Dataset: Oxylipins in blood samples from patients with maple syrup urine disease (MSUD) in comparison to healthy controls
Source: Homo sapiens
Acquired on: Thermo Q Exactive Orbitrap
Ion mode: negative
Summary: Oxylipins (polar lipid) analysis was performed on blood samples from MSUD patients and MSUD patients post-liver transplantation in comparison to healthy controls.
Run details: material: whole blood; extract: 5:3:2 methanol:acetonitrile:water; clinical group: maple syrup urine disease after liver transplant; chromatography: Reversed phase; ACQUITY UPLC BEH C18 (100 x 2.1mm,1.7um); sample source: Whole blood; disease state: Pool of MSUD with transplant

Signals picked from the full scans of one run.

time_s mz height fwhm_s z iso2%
199 577.298 6.1e4 10 - -
200 397.206 1.3e5 4 - -
200 594.306 8.6e4 3 - -
200 155.107 7.5e4 4 - -
200 318.980 3.2e5 3 - -
200 634.265 7.7e4 3 - -
200 427.216 7.5e4 4 - -
201 566.277 4.6e5 3 1 -
201 362.970 1.9e5 3 - -
201 628.248 7.8e4 3 - -
201 556.248 6.2e4 2 - -
201 596.258 5.7e4 2 - -
201 309.207 2.7e5 3 1 -
201 160.975 1.9e5 3 - -
201 244.138 1.4e5 4 - -
202 476.245 1.0e5 5 - -
202 321.147 9.6e4 4 - -
202 295.228 9.5e4 3 - -
202 190.011 7.2e4 69 - -
202 291.197 7.2e4 2 - -
202 337.168 6.6e4 4 - -
202 242.943 4.5e5 90 - -
202 427.234 3.3e5 7 1 -
202 389.270 1.2e5 3 - -
202 446.173 9.7e4 3 - -
202 484.328 8.3e4 2 - -
202 387.115 7.2e4 113 - -
202 491.286 6.2e4 3 - -
203 567.317 8.3e4 3 - -
203 275.037 5.8e4 3 - -
203 395.244 4.1e5 9 1 -
203 203.060 2.8e5 70 - -
203 161.893 2.6e5 196 - -
203 304.914 2.2e5 86 - -
203 285.065 1.6e5 4 - -
203 265.144 1.6e5 3 - -
203 297.047 1.2e5 3 - -
203 301.121 1.1e5 4 - -
203 379.211 9.3e4 3 - -
203 560.300 8.8e4 4 - -
203 459.203 2.4e5 3 1 -
203 160.975 2.1e5 3 - -
203 350.206 5.5e4 7 - -
204 532.268 2.9e5 6 1 -
204 494.290 7.1e4 4 - -
204 463.234 1.2e5 6 1 -
205 289.625 1.0e5 4 2 -
205 540.239 9.0e4 4 - -
205 545.205 5.7e4 4 - -
205 173.030 2.8e5 136 - -
205 226.966 2.1e5 142 - -
205 160.975 1.9e5 4 - -
205 256.629 1.1e5 4 - -
205 217.112 9.4e4 56 - -
205 294.953 7.5e4 91 - -
205 248.909 6.7e4 90 - -
205 378.918 6.5e4 28 - -
205 272.959 5.7e4 76 - -
206 159.893 4.4e5 193 - -
206 495.297 4.2e5 3 1 -
206 534.251 2.7e5 4 1 -
206 158.892 2.6e5 188 - -
206 397.206 1.7e5 3 1 -
206 310.931 1.4e5 79 - -
206 178.979 1.0e5 87 - -
206 627.376 8.7e4 3 - -
206 190.882 7.9e4 113 - -
206 465.250 7.4e4 3 - -
207 514.263 6.1e4 4 - -
207 313.120 1.4e5 3 - -
207 580.326 1.4e5 2 1 -
207 221.118 1.2e5 5 - -
207 241.144 9.4e4 8 - -
207 283.109 8.2e4 3 - -
207 446.172 8.1e4 3 - -
208 449.150 4.5e5 3 1 -
208 287.144 1.2e5 3 - -
208 295.192 9.0e4 4 - -
208 285.126 6.0e4 4 - -
209 187.133 2.8e5 3 1 -
209 558.284 8.9e4 12 1 -
209 160.975 1.7e5 2 - -
209 165.128 6.4e4 3 - -
209 556.326 3.0e5 3 1 -
209 625.231 8.2e4 4 - -
209 493.280 7.6e4 3 - -
209 554.311 7.4e4 5 - -
209 534.284 6.0e4 5 - -
210 270.208 2.0e5 3 1 -
210 419.206 1.7e5 4 1 -
210 492.274 1.3e5 4 - -
210 493.245 3.3e5 3 1 -
210 191.107 2.1e5 3 - -
210 265.144 1.3e5 3 - -
210 165.091 1.5e5 3 - -
211 160.975 1.6e5 2 - -
211 297.125 8.8e4 3 - -
211 325.120 6.1e4 3 - -
212 303.669 2.5e5 3 2 -
212 567.318 1.9e5 2 1 -
